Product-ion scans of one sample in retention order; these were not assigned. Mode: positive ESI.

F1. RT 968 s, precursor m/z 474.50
m/z & Relative \\
104.105 & 19 \\
127.074 & 9 \\
184.072 & 100 \\
185.074 & 9 \\
311.258 & 10 \\
341.017 & 16 \\
445.119 & 13 \\
453.167 & 25 \\
461.232 & 13 \\
463.242 & 9 \\
464.282 & 24 \\
465.275 & 11 \\
470.344 & 24 \\
471.346 & 10 \\

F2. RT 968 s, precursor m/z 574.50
m/z & Relative \\
428.156 & 17 \\
464.280 & 69 \\
465.277 & 20 \\
485.157 & 19 \\
528.173 & 39 \\
542.184 & 36 \\
553.289 & 22 \\
556.282 & 23 \\
557.293 & 31 \\
560.199 & 100 \\
561.200 & 43 \\
561.305 & 20 \\
567.283 & 22 \\
568.397 & 37 \\

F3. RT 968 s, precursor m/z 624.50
m/z & Relative \\
355.067 & 15 \\
484.125 & 16 \\
584.141 & 25 \\
585.142 & 10 \\
606.356 & 13 \\
610.182 & 21 \\
611.178 & 19 \\
612.180 & 11 \\
613.337 & 10 \\
615.340 & 10 \\
616.168 & 100 \\
617.172 & 37 \\
617.365 & 13 \\
618.166 & 21 \\

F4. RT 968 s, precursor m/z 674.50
m/z & Relative \\
329.148 & 84 \\
427.353 & 100 \\
429.087 & 44 \\
618.211 & 50 \\
652.386 & 45 \\
653.301 & 45 \\
655.293 & 41 \\
656.430 & 53 \\
657.338 & 45 \\
660.287 & 41 \\
660.438 & 50 \\
661.251 & 97 \\
661.393 & 94 \\
662.383 & 52 \\

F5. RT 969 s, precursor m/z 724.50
m/z & Relative \\
513.123 & 17 \\
514.124 & 10 \\
701.233 & 17 \\
702.240 & 10 \\
704.475 & 10 \\
705.431 & 23 \\
708.395 & 12 \\
709.419 & 10 \\
710.408 & 19 \\
711.434 & 16 \\
717.215 & 100 \\
718.216 & 40 \\
719.215 & 17 \\
722.423 & 20 \\

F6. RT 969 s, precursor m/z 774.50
m/z & Relative \\
184.074 & 42 \\
752.441 & 19 \\
754.304 & 19 \\
755.342 & 19 \\
757.360 & 29 \\
758.235 & 25 \\
758.398 & 16 \\
758.573 & 100 \\
759.571 & 42 \\
761.554 & 17 \\
764.372 & 22 \\
769.435 & 28 \\
770.444 & 35 \\
771.482 & 20 \\

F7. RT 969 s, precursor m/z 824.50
m/z & Relative \\
343.073 & 56 \\
415.117 & 49 \\
425.134 & 54 \\
516.306 & 53 \\
532.278 & 100 \\
805.393 & 55 \\
806.577 & 80 \\
807.426 & 48 \\
812.517 & 67 \\
815.394 & 65 \\
819.383 & 75 \\
819.511 & 47 \\
820.524 & 66 \\
821.526 & 87 \\

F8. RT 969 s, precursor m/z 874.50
m/z & Relative \\
532.273 & 79 \\
853.340 & 47 \\
854.398 & 51 \\
854.549 & 44 \\
858.561 & 78 \\
859.549 & 70 \\
860.448 & 55 \\
860.598 & 100 \\
861.598 & 94 \\
863.402 & 80 \\
864.408 & 57 \\
865.411 & 54 \\
870.306 & 46 \\
871.513 & 63 \\

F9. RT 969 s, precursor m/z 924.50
m/z & Relative \\
516.306 & 54 \\
532.278 & 100 \\
904.639 & 52 \\
906.929 & 60 \\
907.254 & 82 \\
914.196 & 80 \\
915.030 & 56 \\
915.434 & 66 \\
916.363 & 55 \\
917.327 & 59 \\
920.257 & 70 \\
921.508 & 98 \\
922.281 & 57 \\
922.560 & 52 \\

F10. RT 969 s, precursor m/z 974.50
m/z & Relative \\
416.223 & 47 \\
532.279 & 100 \\
965.633 & 49 \\
966.557 & 50 \\
967.442 & 59 \\
967.582 & 47 \\
969.579 & 54 \\
969.913 & 47 \\
970.396 & 61 \\
970.727 & 50 \\
971.233 & 60 \\
972.064 & 44 \\
972.598 & 72 \\
972.918 & 50 \\

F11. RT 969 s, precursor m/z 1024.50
m/z & Relative \\
416.207 & 37 \\
532.281 & 100 \\
616.158 & 50 \\
819.299 & 38 \\
1009.537 & 40 \\
1011.122 & 76 \\
1011.553 & 38 \\
1013.408 & 38 \\
1014.417 & 45 \\
1014.550 & 52 \\
1014.949 & 39 \\
1016.152 & 38 \\
1018.717 & 39 \\
1022.867 & 39 \\

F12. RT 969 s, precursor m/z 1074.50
m/z & Relative \\
416.210 & 62 \\
516.317 & 70 \\
532.272 & 68 \\
616.171 & 78 \\
1053.510 & 81 \\
1057.329 & 62 \\
1058.055 & 74 \\
1058.647 & 59 \\
1060.477 & 100 \\
1061.424 & 59 \\
1062.517 & 93 \\
1067.552 & 99 \\
1069.558 & 87 \\
1072.446 & 65 \\

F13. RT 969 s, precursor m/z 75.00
m/z & Relative \\
51.023 & 7 \\
53.002 & 15 \\
53.040 & 7 \\
55.054 & 4 \\
56.050 & 5 \\
59.050 & 100 \\
60.051 & 13 \\
61.035 & 21 \\
65.040 & 3 \\
68.048 & 6 \\
69.045 & 28 \\
70.066 & 12 \\
72.079 & 4 \\
73.065 & 6 \\

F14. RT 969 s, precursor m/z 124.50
m/z & Relative \\
58.064 & 100 \\
59.048 & 40 \\
59.071 & 29 \\
65.037 & 26 \\
72.079 & 21 \\
73.065 & 17 \\
77.036 & 9 \\
91.054 & 11 \\
93.054 & 13 \\
106.063 & 11 \\
108.078 & 14 \\
109.011 & 9 \\
118.084 & 99 \\
121.031 & 17 \\

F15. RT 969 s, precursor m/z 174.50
m/z & Relative \\
73.064 & 20 \\
102.088 & 26 \\
107.046 & 22 \\
115.053 & 25 \\
117.062 & 28 \\
135.044 & 49 \\
135.106 & 25 \\
149.022 & 59 \\
158.152 & 100 \\
159.158 & 24 \\
162.112 & 26 \\
163.035 & 22 \\
163.119 & 20 \\
170.096 & 19 \\

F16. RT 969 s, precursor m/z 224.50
m/z & Relative \\
69.071 & 18 \\
77.038 & 22 \\
93.069 & 22 \\
145.102 & 25 \\
149.024 & 100 \\
155.073 & 19 \\
159.069 & 23 \\
165.058 & 30 \\
177.057 & 20 \\
205.161 & 98 \\
207.171 & 19 \\
214.255 & 20 \\
220.182 & 43 \\
222.113 & 23 \\

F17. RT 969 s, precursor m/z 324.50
m/z & Relative \\
169.049 & 88 \\
243.121 & 33 \\
277.215 & 38 \\
279.223 & 56 \\
280.230 & 32 \\
301.133 & 31 \\
302.303 & 61 \\
307.246 & 29 \\
309.241 & 32 \\
311.224 & 48 \\
312.324 & 85 \\
314.343 & 50 \\
318.299 & 55 \\
320.296 & 100 \\

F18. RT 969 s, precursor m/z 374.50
m/z & Relative \\
149.021 & 37 \\
193.099 & 28 \\
248.202 & 17 \\
257.072 & 100 \\
351.190 & 25 \\
353.207 & 81 \\
354.211 & 29 \\
355.163 & 29 \\
357.148 & 18 \\
359.155 & 25 \\
365.192 & 20 \\
365.276 & 17 \\
370.295 & 17 \\
371.270 & 21 \\

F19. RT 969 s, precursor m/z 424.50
m/z & Relative \\
119.086 & 44 \\
384.077 & 37 \\
387.261 & 30 \\
389.275 & 34 \\
405.267 & 45 \\
407.217 & 30 \\
407.277 & 42 \\
409.168 & 59 \\
409.250 & 47 \\
414.313 & 58 \\
415.123 & 100 \\
415.229 & 43 \\
419.225 & 37 \\
421.246 & 32 \\

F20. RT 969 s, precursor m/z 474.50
m/z & Relative \\
104.107 & 22 \\
184.074 & 100 \\
185.077 & 7 \\
311.257 & 7 \\
341.021 & 11 \\
429.091 & 8 \\
445.119 & 10 \\
452.289 & 7 \\
453.166 & 22 \\
461.235 & 8 \\
463.233 & 7 \\
464.281 & 16 \\
465.282 & 9 \\
470.348 & 18 \\

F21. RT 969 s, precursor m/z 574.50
m/z & Relative \\
464.279 & 100 \\
465.283 & 25 \\
466.297 & 20 \\
485.148 & 19 \\
528.174 & 34 \\
542.190 & 41 \\
551.297 & 17 \\
553.276 & 17 \\
556.279 & 46 \\
559.306 & 23 \\
560.200 & 100 \\
561.203 & 45 \\
568.390 & 32 \\
572.379 & 18 \\

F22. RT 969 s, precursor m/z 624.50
m/z & Relative \\
355.067 & 28 \\
484.121 & 14 \\
584.140 & 35 \\
603.323 & 14 \\
606.351 & 14 \\
610.176 & 36 \\
611.180 & 32 \\
612.177 & 15 \\
613.320 & 13 \\
615.329 & 14 \\
616.165 & 100 \\
617.169 & 39 \\
617.368 & 18 \\
618.166 & 21 \\

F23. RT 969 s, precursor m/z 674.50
m/z & Relative \\
329.149 & 76 \\
427.358 & 56 \\
429.088 & 29 \\
543.222 & 34 \\
651.303 & 36 \\
653.385 & 25 \\
654.121 & 30 \\
656.434 & 70 \\
660.459 & 42 \\
661.244 & 100 \\
661.393 & 57 \\
663.365 & 29 \\
667.174 & 28 \\
669.314 & 27 \\

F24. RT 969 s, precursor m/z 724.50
m/z & Relative \\
495.115 & 14 \\
513.126 & 25 \\
701.233 & 19 \\
701.366 & 9 \\
702.245 & 13 \\
705.419 & 18 \\
709.410 & 15 \\
710.429 & 29 \\
711.425 & 12 \\
717.220 & 100 \\
718.219 & 50 \\
719.225 & 12 \\
719.345 & 14 \\
722.425 & 14 \\

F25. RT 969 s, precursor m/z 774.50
m/z & Relative \\
184.073 & 69 \\
532.281 & 34 \\
752.453 & 28 \\
753.389 & 28 \\
757.373 & 33 \\
758.231 & 45 \\
758.573 & 100 \\
759.570 & 45 \\
760.233 & 25 \\
765.386 & 29 \\
769.433 & 34 \\
770.442 & 27 \\
771.432 & 44 \\
772.552 & 33 \\

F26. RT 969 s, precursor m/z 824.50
m/z & Relative \\
343.071 & 49 \\
415.121 & 41 \\
516.304 & 51 \\
532.275 & 100 \\
533.285 & 42 \\
806.553 & 69 \\
807.484 & 50 \\
813.471 & 99 \\
816.541 & 75 \\
818.537 & 55 \\
819.387 & 46 \\
820.397 & 66 \\
821.399 & 48 \\
821.505 & 64 \\

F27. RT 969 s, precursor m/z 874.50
m/z & Relative \\
343.076 & 41 \\
532.276 & 100 \\
805.316 & 42 \\
856.547 & 64 \\
857.373 & 76 \\
857.575 & 42 \\
858.578 & 44 \\
859.413 & 64 \\
860.594 & 64 \\
861.410 & 45 \\
861.583 & 44 \\
863.403 & 53 \\
865.568 & 42 \\
869.527 & 39 \\

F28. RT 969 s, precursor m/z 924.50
m/z & Relative \\
516.307 & 56 \\
532.283 & 100 \\
905.420 & 42 \\
905.622 & 79 \\
906.269 & 43 \\
907.279 & 54 \\
907.458 & 47 \\
909.276 & 40 \\
909.549 & 48 \\
911.431 & 71 \\
913.121 & 52 \\
915.413 & 40 \\
917.354 & 84 \\
921.410 & 56 \\

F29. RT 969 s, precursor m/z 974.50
m/z & Relative \\
343.076 & 23 \\
516.305 & 37 \\
532.280 & 100 \\
533.285 & 28 \\
616.167 & 23 \\
685.331 & 21 \\
953.566 & 23 \\
955.399 & 25 \\
962.472 & 34 \\
963.452 & 29 \\
965.490 & 45 \\
967.516 & 57 \\
969.588 & 33 \\
972.196 & 31 \\

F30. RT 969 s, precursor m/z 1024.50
m/z & Relative \\
516.312 & 33 \\
532.282 & 100 \\
600.183 & 29 \\
616.176 & 40 \\
1002.523 & 33 \\
1008.544 & 32 \\
1009.892 & 46 \\
1011.444 & 31 \\
1013.706 & 42 \\
1017.333 & 41 \\
1018.317 & 38 \\
1018.447 & 31 \\
1022.258 & 35 \\
1022.562 & 34 \\

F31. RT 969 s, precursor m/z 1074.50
m/z & Relative \\
416.214 & 40 \\
494.314 & 36 \\
532.277 & 100 \\
1056.181 & 56 \\
1057.396 & 42 \\
1057.654 & 38 \\
1058.589 & 65 \\
1060.964 & 49 \\
1064.665 & 56 \\
1065.277 & 42 \\
1066.449 & 35 \\
1067.579 & 46 \\
1070.057 & 46 \\
1070.836 & 41 \\

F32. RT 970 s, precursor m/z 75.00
m/z & Relative \\
51.020 & 4 \\
53.001 & 11 \\
53.038 & 8 \\
55.055 & 5 \\
56.051 & 4 \\
58.065 & 2 \\
59.049 & 100 \\
60.052 & 7 \\
60.078 & 11 \\
61.043 & 6 \\
65.036 & 4 \\
69.044 & 26 \\
70.061 & 3 \\
72.080 & 4 \\

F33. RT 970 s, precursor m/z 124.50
m/z & Relative \\
58.066 & 52 \\
59.048 & 27 \\
59.072 & 14 \\
65.040 & 9 \\
72.082 & 11 \\
73.064 & 17 \\
79.054 & 7 \\
91.055 & 8 \\
107.069 & 7 \\
108.078 & 7 \\
118.086 & 100 \\
119.089 & 8 \\
121.031 & 9 \\
122.095 & 14 \\

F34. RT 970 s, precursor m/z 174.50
m/z & Relative \\
59.050 & 17 \\
105.072 & 22 \\
107.051 & 20 \\
133.067 & 26 \\
135.046 & 50 \\
135.094 & 17 \\
149.027 & 50 \\
156.081 & 17 \\
158.156 & 100 \\
159.094 & 36 \\
162.115 & 25 \\
163.041 & 23 \\
163.123 & 20 \\
170.099 & 19 \\

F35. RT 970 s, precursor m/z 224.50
m/z & Relative \\
93.068 & 26 \\
149.023 & 100 \\
158.025 & 25 \\
159.067 & 35 \\
165.053 & 45 \\
175.147 & 26 \\
177.052 & 26 \\
193.152 & 27 \\
205.158 & 87 \\
207.170 & 27 \\
214.252 & 42 \\
219.171 & 31 \\
220.181 & 49 \\
222.110 & 35 \\

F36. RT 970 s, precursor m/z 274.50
m/z & Relative \\
57.069 & 4 \\
119.085 & 2 \\
121.027 & 4 \\
140.068 & 3 \\
147.111 & 2 \\
149.022 & 100 \\
150.025 & 10 \\
201.044 & 4 \\
205.086 & 7 \\
256.297 & 12 \\
257.302 & 3 \\
258.117 & 2 \\
270.280 & 3 \\
271.188 & 2 \\

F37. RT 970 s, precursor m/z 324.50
m/z & Relative \\
135.117 & 33 \\
169.050 & 65 \\
243.121 & 40 \\
273.184 & 33 \\
279.203 & 42 \\
297.241 & 29 \\
302.302 & 48 \\
311.213 & 33 \\
312.329 & 50 \\
314.132 & 34 \\
314.342 & 41 \\
318.304 & 47 \\
320.298 & 100 \\
321.292 & 29 \\

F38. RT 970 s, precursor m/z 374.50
m/z & Relative \\
149.023 & 24 \\
157.100 & 16 \\
193.101 & 21 \\
257.072 & 100 \\
340.285 & 16 \\
351.192 & 15 \\
353.207 & 87 \\
354.211 & 15 \\
355.153 & 14 \\
359.158 & 40 \\
363.249 & 16 \\
367.226 & 19 \\
370.298 & 16 \\
371.274 & 26 \\

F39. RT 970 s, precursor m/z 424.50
m/z & Relative \\
119.086 & 34 \\
185.119 & 65 \\
267.127 & 33 \\
389.268 & 39 \\
405.268 & 30 \\
407.284 & 42 \\
408.281 & 56 \\
409.169 & 65 \\
409.248 & 35 \\
411.269 & 38 \\
414.308 & 48 \\
415.121 & 100 \\
420.255 & 34 \\
421.250 & 47 \\

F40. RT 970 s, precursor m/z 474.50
m/z & Relative \\
104.106 & 23 \\
184.072 & 100 \\
185.075 & 11 \\
311.256 & 7 \\
341.016 & 7 \\
429.084 & 7 \\
453.164 & 19 \\
461.227 & 9 \\
463.246 & 7 \\
464.278 & 17 \\
465.274 & 7 \\
466.295 & 7 \\
470.345 & 15 \\
471.347 & 7 \\

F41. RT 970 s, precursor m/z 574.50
m/z & Relative \\
464.279 & 86 \\
465.285 & 38 \\
485.153 & 24 \\
528.172 & 61 \\
542.191 & 36 \\
551.293 & 21 \\
553.286 & 24 \\
555.294 & 25 \\
556.279 & 40 \\
559.282 & 23 \\
560.199 & 100 \\
561.203 & 38 \\
561.313 & 21 \\
568.391 & 53 \\

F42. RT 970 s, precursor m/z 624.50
m/z & Relative \\
355.069 & 19 \\
484.126 & 15 \\
584.142 & 27 \\
585.150 & 11 \\
606.356 & 14 \\
610.189 & 32 \\
611.185 & 20 \\
612.175 & 13 \\
613.332 & 14 \\
615.345 & 12 \\
616.170 & 100 \\
617.173 & 33 \\
617.362 & 14 \\
618.172 & 24 \\

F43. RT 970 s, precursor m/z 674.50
m/z & Relative \\
329.150 & 89 \\
343.072 & 28 \\
427.354 & 76 \\
429.086 & 30 \\
543.228 & 34 \\
656.431 & 33 \\
659.354 & 31 \\
660.443 & 29 \\
661.248 & 100 \\
661.388 & 65 \\
662.253 & 40 \\
663.388 & 27 \\
665.315 & 27 \\
667.293 & 28 \\

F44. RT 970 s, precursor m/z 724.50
m/z & Relative \\
415.122 & 10 \\
513.127 & 24 \\
701.239 & 20 \\
705.413 & 16 \\
706.422 & 16 \\
709.410 & 25 \\
710.429 & 21 \\
711.421 & 16 \\
715.326 & 14 \\
716.382 & 11 \\
717.212 & 100 \\
718.223 & 46 \\
719.226 & 17 \\
722.441 & 22 \\

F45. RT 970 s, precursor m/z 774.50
m/z & Relative \\
184.071 & 68 \\
532.277 & 30 \\
751.429 & 28 \\
753.348 & 25 \\
755.363 & 43 \\
757.382 & 34 \\
758.225 & 49 \\
758.568 & 100 \\
759.380 & 42 \\
759.571 & 42 \\
762.428 & 27 \\
769.291 & 30 \\
769.425 & 31 \\
772.546 & 37 \\

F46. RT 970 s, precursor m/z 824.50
m/z & Relative \\
343.066 & 29 \\
516.302 & 47 \\
532.282 & 100 \\
533.280 & 30 \\
801.307 & 37 \\
804.523 & 34 \\
806.560 & 36 \\
813.466 & 46 \\
815.488 & 57 \\
816.425 & 30 \\
816.557 & 47 \\
820.460 & 30 \\
820.513 & 39 \\
821.548 & 32 \\

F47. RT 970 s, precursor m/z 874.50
m/z & Relative \\
453.166 & 31 \\
516.317 & 32 \\
532.284 & 100 \\
851.458 & 42 \\
853.414 & 28 \\
855.336 & 33 \\
857.355 & 28 \\
860.403 & 43 \\
860.566 & 38 \\
861.470 & 39 \\
863.387 & 57 \\
864.563 & 53 \\
867.497 & 28 \\
870.955 & 38 \\

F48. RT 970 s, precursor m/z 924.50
m/z & Relative \\
343.079 & 35 \\
516.300 & 69 \\
532.284 & 100 \\
901.492 & 36 \\
904.237 & 36 \\
904.613 & 49 \\
905.465 & 42 \\
906.258 & 61 \\
909.235 & 54 \\
911.042 & 45 \\
917.335 & 69 \\
917.495 & 44 \\
918.336 & 47 \\
921.422 & 38 \\

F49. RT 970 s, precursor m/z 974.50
m/z & Relative \\
343.071 & 22 \\
516.306 & 34 \\
532.279 & 100 \\
533.278 & 29 \\
534.283 & 22 \\
902.068 & 20 \\
952.571 & 30 \\
953.463 & 25 \\
964.577 & 32 \\
966.634 & 21 \\
967.536 & 21 \\
970.549 & 45 \\
971.577 & 20 \\
972.657 & 25 \\

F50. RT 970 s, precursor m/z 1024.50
m/z & Relative \\
343.073 & 26 \\
416.215 & 28 \\
516.306 & 30 \\
532.279 & 100 \\
533.280 & 40 \\
616.170 & 27 \\
1000.443 & 40 \\
1001.371 & 32 \\
1008.025 & 26 \\
1008.398 & 30 \\
1009.379 & 37 \\
1011.563 & 27 \\
1019.600 & 33 \\
1021.565 & 24 \\

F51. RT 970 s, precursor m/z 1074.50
m/z & Relative \\
416.209 & 42 \\
516.300 & 72 \\
532.278 & 100 \\
533.282 & 52 \\
1045.220 & 47 \\
1052.613 & 57 \\
1053.550 & 41 \\
1056.558 & 41 \\
1056.934 & 45 \\
1058.113 & 45 \\
1058.642 & 48 \\
1070.021 & 42 \\
1070.544 & 49 \\
1071.434 & 52 \\

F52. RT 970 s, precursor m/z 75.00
m/z & Relative \\
50.013 & 4 \\
53.003 & 12 \\
53.040 & 3 \\
56.050 & 7 \\
57.036 & 3 \\
59.051 & 100 \\
61.034 & 12 \\
65.039 & 2 \\
67.056 & 2 \\
69.045 & 23 \\
70.065 & 6 \\
72.044 & 2 \\
72.081 & 9 \\

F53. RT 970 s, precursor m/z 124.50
m/z & Relative \\
58.065 & 33 \\
59.050 & 20 \\
59.073 & 20 \\
61.036 & 7 \\
65.039 & 11 \\
72.082 & 11 \\
73.066 & 15 \\
77.039 & 7 \\
91.055 & 7 \\
114.092 & 12 \\
118.088 & 100 \\
119.088 & 7 \\
121.031 & 11 \\
122.098 & 10 \\

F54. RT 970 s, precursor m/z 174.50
m/z & Relative \\
121.028 & 16 \\
128.059 & 16 \\
130.062 & 17 \\
133.068 & 18 \\
135.045 & 29 \\
149.023 & 52 \\
158.098 & 20 \\
158.154 & 100 \\
161.098 & 21 \\
162.110 & 17 \\
163.036 & 23 \\
164.078 & 23 \\
170.097 & 21 \\
171.140 & 17 \\

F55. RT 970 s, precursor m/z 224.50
m/z & Relative \\
67.054 & 17 \\
93.070 & 30 \\
95.086 & 17 \\
131.085 & 18 \\
133.100 & 17 \\
149.022 & 100 \\
159.067 & 27 \\
165.058 & 31 \\
173.081 & 18 \\
205.159 & 62 \\
207.164 & 21 \\
217.107 & 20 \\
219.175 & 30 \\
220.181 & 21 \\

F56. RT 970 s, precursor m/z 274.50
m/z & Relative \\
57.069 & 4 \\
121.027 & 5 \\
140.069 & 3 \\
147.114 & 3 \\
149.021 & 100 \\
150.025 & 14 \\
201.044 & 4 \\
205.082 & 6 \\
223.096 & 3 \\
256.297 & 14 \\
261.219 & 4 \\
266.157 & 4 \\
269.186 & 3 \\
270.280 & 4 \\

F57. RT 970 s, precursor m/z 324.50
m/z & Relative \\
157.097 & 32 \\
169.050 & 49 \\
231.046 & 30 \\
243.131 & 33 \\
279.235 & 34 \\
293.213 & 36 \\
302.308 & 44 \\
303.290 & 32 \\
307.252 & 55 \\
312.331 & 73 \\
314.338 & 40 \\
317.115 & 33 \\
318.297 & 49 \\
320.292 & 100 \\

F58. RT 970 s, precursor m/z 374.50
m/z & Relative \\
133.066 & 15 \\
149.023 & 38 \\
157.103 & 20 \\
193.103 & 26 \\
201.047 & 26 \\
257.074 & 100 \\
258.076 & 23 \\
340.288 & 14 \\
353.209 & 79 \\
354.214 & 16 \\
359.159 & 30 \\
365.280 & 15 \\
367.236 & 15 \\
371.284 & 23 \\

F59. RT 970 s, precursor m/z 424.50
m/z & Relative \\
119.085 & 49 \\
267.125 & 33 \\
387.256 & 26 \\
389.268 & 30 \\
405.264 & 38 \\
407.276 & 32 \\
408.296 & 26 \\
409.171 & 42 \\
409.265 & 47 \\
414.307 & 37 \\
415.123 & 100 \\
416.126 & 33 \\
421.237 & 26 \\
422.252 & 29 \\

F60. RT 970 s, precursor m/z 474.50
m/z & Relative \\
104.105 & 22 \\
184.072 & 100 \\
185.075 & 11 \\
311.256 & 7 \\
341.017 & 7 \\
445.122 & 10 \\
452.284 & 6 \\
453.165 & 13 \\
461.225 & 8 \\
463.245 & 7 \\
464.280 & 14 \\
465.280 & 8 \\
470.344 & 15 \\
471.349 & 5 \\

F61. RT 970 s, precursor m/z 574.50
m/z & Relative \\
464.283 & 100 \\
465.285 & 37 \\
466.291 & 22 \\
482.296 & 22 \\
485.157 & 26 \\
528.178 & 40 \\
542.191 & 35 \\
553.300 & 22 \\
556.280 & 32 \\
560.204 & 94 \\
561.201 & 43 \\
563.333 & 22 \\
567.290 & 23 \\
568.400 & 38 \\

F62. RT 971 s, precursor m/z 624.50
m/z & Relative \\
343.075 & 11 \\
355.069 & 18 \\
584.142 & 28 \\
601.336 & 12 \\
606.350 & 11 \\
610.182 & 31 \\
611.184 & 23 \\
612.182 & 12 \\
613.340 & 15 \\
615.346 & 13 \\
616.171 & 100 \\
617.167 & 34 \\
617.363 & 15 \\
618.173 & 21 \\

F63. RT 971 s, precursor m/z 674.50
m/z & Relative \\
329.153 & 74 \\
427.360 & 52 \\
429.092 & 40 \\
543.225 & 37 \\
601.235 & 33 \\
651.291 & 33 \\
653.316 & 42 \\
656.435 & 51 \\
657.348 & 31 \\
661.247 & 100 \\
661.388 & 61 \\
662.266 & 41 \\
667.197 & 34 \\
667.386 & 32 \\

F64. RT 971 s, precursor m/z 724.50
m/z & Relative \\
495.116 & 9 \\
513.123 & 16 \\
701.235 & 19 \\
702.250 & 9 \\
704.481 & 11 \\
709.410 & 18 \\
710.421 & 22 \\
711.420 & 10 \\
712.450 & 10 \\
715.370 & 9 \\
717.212 & 100 \\
718.215 & 42 \\
719.216 & 21 \\
722.442 & 11 \\

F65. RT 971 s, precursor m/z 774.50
m/z & Relative \\
184.073 & 41 \\
399.142 & 24 \\
532.274 & 44 \\
757.386 & 25 \\
758.208 & 30 \\
758.564 & 100 \\
759.203 & 21 \\
759.387 & 22 \\
759.565 & 43 \\
760.388 & 20 \\
760.913 & 20 \\
761.394 & 20 \\
768.400 & 20 \\
769.434 & 33 \\

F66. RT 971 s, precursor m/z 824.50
m/z & Relative \\
343.074 & 50 \\
415.121 & 56 \\
516.308 & 62 \\
532.278 & 100 \\
801.531 & 52 \\
806.562 & 66 \\
808.572 & 61 \\
809.357 & 47 \\
810.413 & 67 \\
813.459 & 77 \\
816.575 & 59 \\
820.393 & 70 \\
820.535 & 87 \\
821.510 & 48 \\

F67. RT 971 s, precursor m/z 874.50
m/z & Relative \\
532.281 & 100 \\
579.527 & 43 \\
851.161 & 43 \\
852.424 & 39 \\
853.351 & 41 \\
853.524 & 41 \\
854.098 & 56 \\
857.364 & 49 \\
858.534 & 82 \\
860.591 & 81 \\
861.452 & 52 \\
863.420 & 73 \\
869.279 & 41 \\
871.503 & 43 \\

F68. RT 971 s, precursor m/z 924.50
m/z & Relative \\
516.306 & 58 \\
532.276 & 100 \\
533.284 & 66 \\
904.612 & 43 \\
905.398 & 40 \\
906.266 & 33 \\
907.429 & 35 \\
909.477 & 49 \\
912.336 & 35 \\
915.964 & 29 \\
916.391 & 30 \\
917.360 & 69 \\
920.297 & 50 \\
920.531 & 30 \\

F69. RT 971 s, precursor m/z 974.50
m/z & Relative \\
494.327 & 20 \\
516.307 & 27 \\
532.274 & 100 \\
533.275 & 29 \\
534.293 & 23 \\
616.170 & 27 \\
951.286 & 24 \\
953.598 & 30 \\
955.454 & 29 \\
956.207 & 29 \\
959.195 & 33 \\
964.479 & 20 \\
969.561 & 66 \\
970.573 & 33 \\

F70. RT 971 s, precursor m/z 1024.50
m/z & Relative \\
343.079 & 39 \\
516.308 & 50 \\
532.278 & 100 \\
533.281 & 49 \\
1001.048 & 43 \\
1003.886 & 46 \\
1005.659 & 43 \\
1006.540 & 41 \\
1007.509 & 45 \\
1008.242 & 43 \\
1012.088 & 40 \\
1013.604 & 41 \\
1018.629 & 38 \\
1021.318 & 40 \\

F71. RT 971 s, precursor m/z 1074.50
m/z & Relative \\
516.318 & 34 \\
532.281 & 100 \\
534.278 & 34 \\
1052.212 & 35 \\
1053.181 & 56 \\
1053.518 & 63 \\
1056.955 & 35 \\
1059.407 & 44 \\
1062.462 & 42 \\
1062.609 & 39 \\
1063.647 & 31 \\
1071.660 & 35 \\
1072.599 & 38 \\
1072.958 & 31 \\

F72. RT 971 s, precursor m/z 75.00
m/z & Relative \\
53.003 & 16 \\
53.039 & 6 \\
56.048 & 4 \\
58.027 & 3 \\
58.068 & 3 \\
59.050 & 100 \\
60.049 & 7 \\
60.082 & 3 \\
61.030 & 8 \\
61.042 & 8 \\
65.041 & 5 \\
69.044 & 16 \\
70.065 & 13 \\
72.081 & 6 \\

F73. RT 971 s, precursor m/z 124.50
m/z & Relative \\
58.066 & 53 \\
59.051 & 23 \\
59.073 & 17 \\
65.039 & 17 \\
73.065 & 18 \\
91.054 & 7 \\
93.057 & 9 \\
108.080 & 7 \\
109.013 & 9 \\
114.093 & 9 \\
118.087 & 100 \\
119.089 & 8 \\
121.030 & 15 \\
122.096 & 12 \\

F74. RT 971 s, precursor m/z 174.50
m/z & Relative \\
77.037 & 16 \\
121.030 & 18 \\
128.056 & 17 \\
132.077 & 18 \\
133.063 & 25 \\
135.042 & 50 \\
145.068 & 16 \\
149.021 & 67 \\
150.026 & 20 \\
158.097 & 39 \\
158.152 & 100 \\
162.110 & 22 \\
163.041 & 31 \\
170.096 & 29 \\

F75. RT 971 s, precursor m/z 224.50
m/z & Relative \\
93.068 & 25 \\
145.100 & 25 \\
149.023 & 92 \\
159.065 & 30 \\
165.053 & 41 \\
203.140 & 23 \\
205.158 & 100 \\
206.161 & 24 \\
209.159 & 22 \\
214.251 & 24 \\
217.109 & 32 \\
219.176 & 41 \\
220.181 & 45 \\
222.108 & 24 \\

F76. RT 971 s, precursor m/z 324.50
m/z & Relative \\
95.086 & 52 \\
112.896 & 45 \\
125.024 & 91 \\
169.050 & 97 \\
212.238 & 53 \\
267.190 & 52 \\
279.234 & 50 \\
295.227 & 67 \\
302.294 & 90 \\
309.197 & 52 \\
312.328 & 90 \\
314.343 & 57 \\
318.299 & 100 \\
320.297 & 94 \\

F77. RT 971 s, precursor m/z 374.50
m/z & Relative \\
149.023 & 36 \\
193.101 & 19 \\
201.046 & 19 \\
257.076 & 100 \\
258.078 & 20 \\
340.282 & 14 \\
351.198 & 19 \\
353.210 & 76 \\
354.214 & 18 \\
355.073 & 15 \\
359.159 & 36 \\
363.257 & 16 \\
370.295 & 16 \\
371.275 & 25 \\

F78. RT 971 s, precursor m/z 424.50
m/z & Relative \\
119.084 & 27 \\
185.118 & 42 \\
389.267 & 28 \\
405.269 & 26 \\
407.278 & 62 \\
408.286 & 33 \\
409.163 & 39 \\
409.276 & 25 \\
411.278 & 25 \\
414.308 & 32 \\
415.122 & 100 \\
415.213 & 28 \\
419.223 & 32 \\
421.285 & 25 \\

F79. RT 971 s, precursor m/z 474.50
m/z & Relative \\
104.106 & 23 \\
184.073 & 100 \\
185.075 & 12 \\
311.258 & 8 \\
341.011 & 7 \\
429.083 & 6 \\
445.116 & 6 \\
453.162 & 10 \\
457.329 & 4 \\
461.234 & 5 \\
463.245 & 11 \\
464.289 & 14 \\
470.346 & 17 \\
471.266 & 4 \\

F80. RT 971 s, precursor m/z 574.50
m/z & Relative \\
464.282 & 100 \\
465.291 & 27 \\
482.292 & 37 \\
500.306 & 19 \\
528.180 & 33 \\
542.192 & 26 \\
553.287 & 22 \\
556.285 & 27 \\
560.202 & 85 \\
561.210 & 25 \\
563.326 & 23 \\
567.359 & 20 \\
568.393 & 27 \\
569.391 & 19 \\

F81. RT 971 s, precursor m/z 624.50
m/z & Relative \\
343.072 & 18 \\
355.067 & 21 \\
584.138 & 32 \\
603.318 & 15 \\
606.347 & 15 \\
610.180 & 33 \\
611.177 & 27 \\
612.183 & 19 \\
613.330 & 20 \\
615.334 & 16 \\
616.169 & 100 \\
617.176 & 40 \\
617.368 & 17 \\
618.166 & 20 \\

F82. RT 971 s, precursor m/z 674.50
m/z & Relative \\
329.146 & 83 \\
343.071 & 28 \\
427.355 & 59 \\
465.299 & 29 \\
532.284 & 28 \\
542.224 & 28 \\
543.223 & 35 \\
655.335 & 48 \\
656.442 & 39 \\
657.339 & 31 \\
661.245 & 100 \\
661.396 & 55 \\
662.248 & 51 \\
665.324 & 41 \\

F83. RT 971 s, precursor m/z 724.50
m/z & Relative \\
495.112 & 12 \\
496.109 & 10 \\
513.123 & 23 \\
701.242 & 25 \\
705.428 & 17 \\
707.409 & 10 \\
708.422 & 12 \\
709.415 & 24 \\
710.423 & 24 \\
711.416 & 11 \\
717.216 & 100 \\
718.214 & 57 \\
719.212 & 20 \\
722.439 & 10 \\

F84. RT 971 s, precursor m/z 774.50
m/z & Relative \\
184.074 & 69 \\
343.075 & 33 \\
532.280 & 40 \\
754.415 & 38 \\
757.392 & 28 \\
758.565 & 100 \\
759.405 & 31 \\
759.565 & 55 \\
760.227 & 26 \\
760.564 & 30 \\
761.217 & 21 \\
769.422 & 27 \\
770.429 & 31 \\
772.530 & 28 \\

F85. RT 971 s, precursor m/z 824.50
m/z & Relative \\
343.071 & 45 \\
415.128 & 33 \\
516.309 & 45 \\
532.281 & 100 \\
533.281 & 36 \\
802.390 & 32 \\
806.574 & 38 \\
813.465 & 82 \\
814.404 & 30 \\
818.461 & 37 \\
819.391 & 41 \\
820.526 & 64 \\
821.505 & 37 \\
822.507 & 33 \\

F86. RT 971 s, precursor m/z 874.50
m/z & Relative \\
343.073 & 47 \\
453.175 & 50 \\
532.281 & 91 \\
851.471 & 41 \\
855.406 & 41 \\
857.366 & 86 \\
857.515 & 83 \\
860.257 & 46 \\
860.571 & 48 \\
861.332 & 46 \\
863.401 & 100 \\
865.377 & 64 \\
869.354 & 54 \\
870.464 & 39 \\

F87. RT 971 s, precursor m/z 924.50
m/z & Relative \\
343.075 & 36 \\
516.304 & 78 \\
532.274 & 100 \\
533.284 & 47 \\
909.492 & 35 \\
910.481 & 38 \\
912.529 & 37 \\
913.158 & 42 \\
916.632 & 34 \\
917.352 & 91 \\
921.514 & 57 \\
922.066 & 53 \\
922.413 & 45 \\
922.503 & 49 \\

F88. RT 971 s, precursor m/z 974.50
m/z & Relative \\
416.222 & 22 \\
532.274 & 100 \\
533.291 & 22 \\
947.144 & 24 \\
956.560 & 23 \\
957.436 & 23 \\
958.147 & 32 \\
962.339 & 27 \\
962.523 & 23 \\
963.180 & 23 \\
967.456 & 24 \\
968.163 & 27 \\
969.410 & 22 \\
969.584 & 46 \\

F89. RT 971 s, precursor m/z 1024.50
m/z & Relative \\
343.078 & 29 \\
416.218 & 30 \\
532.278 & 100 \\
533.286 & 31 \\
616.177 & 30 \\
1003.212 & 29 \\
1005.322 & 30 \\
1007.664 & 38 \\
1010.103 & 30 \\
1010.595 & 38 \\
1013.277 & 33 \\
1015.299 & 30 \\
1019.539 & 31 \\
1022.921 & 36 \\

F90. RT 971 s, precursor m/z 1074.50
m/z & Relative \\
343.082 & 55 \\
416.212 & 41 \\
516.317 & 40 \\
532.287 & 100 \\
616.173 & 54 \\
702.352 & 39 \\
774.723 & 41 \\
1053.572 & 65 \\
1054.047 & 51 \\
1055.306 & 47 \\
1061.321 & 53 \\
1062.400 & 52 \\
1063.595 & 50 \\
1065.524 & 58 \\

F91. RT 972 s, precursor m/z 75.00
m/z & Relative \\
51.024 & 3 \\
53.003 & 7 \\
53.041 & 5 \\
55.053 & 5 \\
56.050 & 7 \\
58.062 & 6 \\
59.049 & 100 \\
60.048 & 5 \\
60.079 & 5 \\
61.037 & 18 \\
65.039 & 7 \\
69.044 & 20 \\
70.068 & 5 \\
72.080 & 9 \\

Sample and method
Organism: Homo sapiens
MS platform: TripleTOF 5600+
This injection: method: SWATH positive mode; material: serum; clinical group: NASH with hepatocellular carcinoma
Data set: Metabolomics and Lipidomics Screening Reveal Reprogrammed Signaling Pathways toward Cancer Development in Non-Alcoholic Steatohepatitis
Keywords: NASH, HCC, Cancer, Metabolomics
Repository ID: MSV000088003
